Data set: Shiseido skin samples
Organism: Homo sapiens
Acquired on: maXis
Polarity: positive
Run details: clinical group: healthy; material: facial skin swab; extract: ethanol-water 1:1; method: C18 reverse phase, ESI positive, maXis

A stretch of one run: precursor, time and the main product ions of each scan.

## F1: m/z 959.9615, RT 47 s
[161.128,5]
[613.839,29]
[701.726,21]
[760.787,4]
[781.712,18]
[795.789,13]
[822.223,21]
[825.977,10]
[843.986,21]
[848.623,9]
[855.599,14]
[859.117,14]
[922.005,14]
[958.025,41]
[959.958,100]

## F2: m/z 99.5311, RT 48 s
[79.018,44]
[88.023,100]
[97.008,58]
[97.031,22]

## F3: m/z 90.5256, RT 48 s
[79.016,46]
[88.022,100]

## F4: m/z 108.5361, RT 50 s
[89.964,39]
[98.513,100]

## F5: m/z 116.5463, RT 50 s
[105.037,96]
[114.045,100]
[116.546,56]

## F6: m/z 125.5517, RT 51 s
[84.963,37]
[88.956,32]
[89.962,38]
[105.038,100]
[106.963,40]
[106.993,72]
[115.041,45]
[120.980,37]

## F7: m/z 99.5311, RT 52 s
[88.023,100]
[88.105,8]
[97.026,80]

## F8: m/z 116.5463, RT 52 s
[96.035,55]
[99.075,8]
[105.007,28]
[105.040,39]
[114.044,100]
[115.003,26]

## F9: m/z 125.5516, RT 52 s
[78.996,6]
[84.959,68]
[88.953,22]
[89.964,37]
[96.869,4]
[99.004,51]
[104.027,33]
[105.041,100]
[106.992,55]
[107.086,38]
[108.045,52]
[114.048,97]
[115.008,29]

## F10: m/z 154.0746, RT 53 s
[96.036,23]
[105.041,17]
[106.990,13]
[113.961,10]
[114.047,11]
[115.038,8]
[117.106,9]
[125.004,12]
[133.979,13]
[135.022,18]
[141.051,12]
[143.983,7]
[144.025,28]
[151.028,12]
[154.076,100]

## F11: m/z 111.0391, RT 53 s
[88.024,60]
[97.013,100]
[106.039,74]

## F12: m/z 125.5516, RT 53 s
[84.959,40]
[88.951,74]
[89.961,79]
[96.032,36]
[97.006,71]
[99.028,80]
[102.972,61]
[105.035,57]
[106.964,100]
[106.997,45]
[115.003,58]
[115.019,73]
[117.047,47]
[120.981,82]

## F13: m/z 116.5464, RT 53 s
[96.035,32]
[99.041,25]
[100.025,25]
[105.039,100]

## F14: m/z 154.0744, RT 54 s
[87.028,5]
[97.009,5]
[115.005,2]
[118.094,3]
[125.004,13]
[133.018,5]
[133.972,4]
[134.057,17]
[134.984,4]
[144.025,16]
[147.943,1]
[154.075,100]

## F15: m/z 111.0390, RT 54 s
[79.019,42]
[83.054,7]
[87.004,56]
[88.024,100]
[97.027,12]
[100.037,33]

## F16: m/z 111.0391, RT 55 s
[79.017,52]
[88.024,58]
[91.027,100]
[97.028,66]
[106.016,25]
[111.042,17]

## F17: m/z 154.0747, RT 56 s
[96.035,3]
[100.988,5]
[106.991,3]
[114.041,1]
[124.999,11]
[132.033,5]
[133.988,4]
[134.057,8]
[134.981,6]
[135.022,5]
[135.983,1]
[143.018,3]
[144.021,6]
[144.052,5]
[149.011,3]
[151.025,4]
[154.075,100]

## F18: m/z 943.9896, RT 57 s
[157.089,7]
[545.960,2]
[651.764,5]
[652.639,4]
[685.779,2]
[721.866,3]
[742.289,5]
[789.996,4]
[794.740,4]
[806.592,3]
[848.610,3]
[870.741,4]
[887.658,5]
[901.984,3]
[903.026,3]
[929.398,4]
[943.980,100]

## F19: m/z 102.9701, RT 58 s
[79.019,23]
[82.040,15]
[84.961,100]
[88.022,29]
[90.035,5]
[97.028,44]
[99.952,8]
[100.036,23]
[102.970,13]

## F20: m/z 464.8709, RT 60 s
[293.328,37]
[299.060,27]
[305.048,32]
[305.838,28]
[311.891,41]
[314.856,61]
[315.013,24]
[316.843,28]
[320.899,39]
[329.901,44]
[332.870,63]
[332.922,31]
[334.856,23]
[350.872,47]
[352.933,28]
[361.368,24]
[370.421,24]
[370.996,32]
[378.932,68]
[379.943,22]
[386.401,27]
[392.836,57]
[394.844,23]
[396.850,40]
[406.965,34]
[410.842,75]
[411.843,30]
[412.838,27]
[428.859,100]
[430.844,24]
[436.861,34]
[445.362,25]
[446.873,68]
[447.855,25]
[448.854,40]
[462.852,24]

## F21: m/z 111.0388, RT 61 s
[79.020,68]
[88.024,100]
[92.988,66]
[97.028,54]
[109.040,62]

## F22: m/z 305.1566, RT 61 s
[115.071,5]
[143.088,6]
[191.063,6]
[209.072,10]
[213.060,6]
[220.142,4]
[221.060,4]
[227.076,6]
[240.897,6]
[253.072,4]
[260.912,2]
[263.902,5]
[276.918,4]
[279.960,6]
[285.103,5]
[292.859,2]
[303.180,5]
[305.157,100]

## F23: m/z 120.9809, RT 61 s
[84.961,100]
[85.980,5]
[88.024,13]
[102.970,70]
[120.981,78]

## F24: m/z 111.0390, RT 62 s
[87.003,30]
[88.024,100]
[91.030,38]
[98.033,38]
[100.031,39]

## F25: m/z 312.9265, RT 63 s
[129.101,28]
[149.059,16]
[178.993,18]
[208.992,31]
[209.024,16]
[237.122,7]
[243.949,13]
[254.879,18]
[258.897,41]
[259.861,20]
[275.980,15]
[276.911,46]
[277.913,19]
[278.909,10]
[290.908,17]
[294.072,14]
[294.919,100]
[294.948,13]
[295.931,17]
[295.968,5]
[296.915,9]
[298.169,14]
[300.207,6]
[312.931,66]

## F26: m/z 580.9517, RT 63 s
[217.112,40]
[314.855,37]
[330.951,23]
[344.830,28]
[350.876,38]
[370.896,21]
[374.819,47]
[385.922,29]
[388.984,27]
[408.742,36]
[410.844,17]
[413.851,21]
[420.334,47]
[428.851,100]
[429.853,25]
[447.822,56]
[458.348,16]
[464.875,58]
[466.818,15]
[466.871,33]
[466.961,34]
[482.874,33]
[482.937,25]
[484.033,25]
[484.961,28]
[485.028,19]
[489.767,17]
[495.751,19]
[505.820,44]
[518.978,20]
[521.284,22]
[532.931,24]
[550.745,22]
[561.130,20]
[562.942,34]
[564.939,30]

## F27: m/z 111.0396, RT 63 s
[79.018,57]
[88.021,61]
[96.009,30]
[97.030,100]
[100.037,48]

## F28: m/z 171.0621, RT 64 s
[102.970,9]
[109.112,10]
[113.966,7]
[115.969,8]
[133.983,19]
[142.988,11]
[143.994,17]
[153.089,3]
[155.114,5]
[171.063,100]

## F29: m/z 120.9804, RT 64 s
[84.961,100]
[84.987,5]
[85.886,4]
[98.029,5]
[102.017,4]
[102.971,39]
[120.982,36]

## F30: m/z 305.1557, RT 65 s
[84.992,12]
[188.983,7]
[194.903,6]
[195.882,11]
[207.051,6]
[213.883,7]
[227.886,8]
[232.030,5]
[252.916,11]
[252.967,4]
[260.907,3]
[262.918,10]
[266.043,7]
[266.945,4]
[275.151,6]
[276.948,4]
[279.078,6]
[286.933,7]
[287.051,5]
[305.157,100]

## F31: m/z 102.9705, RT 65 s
[79.018,21]
[84.961,100]
[88.021,29]
[97.029,14]
[100.038,20]
[102.970,20]

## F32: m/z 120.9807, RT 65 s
[79.017,6]
[84.962,83]
[97.029,9]
[102.033,6]
[102.969,100]
[120.979,64]

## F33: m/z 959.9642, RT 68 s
[229.919,19]
[478.777,11]
[614.484,3]
[615.343,4]
[615.538,4]
[616.700,4]
[618.120,5]
[666.994,16]
[729.581,6]
[791.805,13]
[814.121,15]
[840.964,13]
[858.004,17]
[865.689,14]
[877.112,11]
[924.892,5]
[957.981,49]
[958.103,20]
[959.959,100]

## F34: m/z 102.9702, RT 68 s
[79.043,2]
[79.076,8]
[84.959,100]
[88.023,13]
[102.972,49]

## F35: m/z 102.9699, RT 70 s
[81.521,16]
[83.515,14]
[84.959,100]
[88.024,43]
[90.530,13]
[99.528,11]

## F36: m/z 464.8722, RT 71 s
[247.865,17]
[265.878,16]
[266.848,17]
[296.849,14]
[314.859,32]
[322.807,17]
[324.855,26]
[331.192,20]
[332.861,14]
[350.889,13]
[356.808,32]
[357.804,12]
[360.363,14]
[368.882,69]
[374.813,22]
[376.843,13]
[380.887,12]
[387.899,14]
[388.879,13]
[390.804,12]
[392.837,51]
[399.010,14]
[403.874,17]
[410.852,28]
[414.402,15]
[416.856,16]
[417.806,16]
[428.858,21]
[430.841,18]
[433.804,18]
[446.866,100]
[447.864,34]
[448.865,25]
[448.891,24]
[451.856,16]
[464.874,76]

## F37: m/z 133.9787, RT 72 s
[115.990,4]
[116.838,9]
[133.979,100]

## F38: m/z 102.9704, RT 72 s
[84.959,100]
[85.000,10]
[87.106,8]
[97.028,2]
[100.027,14]
[102.972,20]

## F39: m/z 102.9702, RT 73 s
[79.017,16]
[84.960,100]
[87.968,17]
[88.023,81]
[88.045,8]
[97.012,15]
[97.031,20]
[100.030,18]
[102.969,37]

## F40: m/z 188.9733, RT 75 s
[84.959,51]
[118.065,35]
[125.954,30]
[126.052,41]
[135.942,54]
[143.992,23]
[146.060,51]
[157.035,18]
[162.004,24]
[170.964,92]
[176.123,42]
[188.970,100]
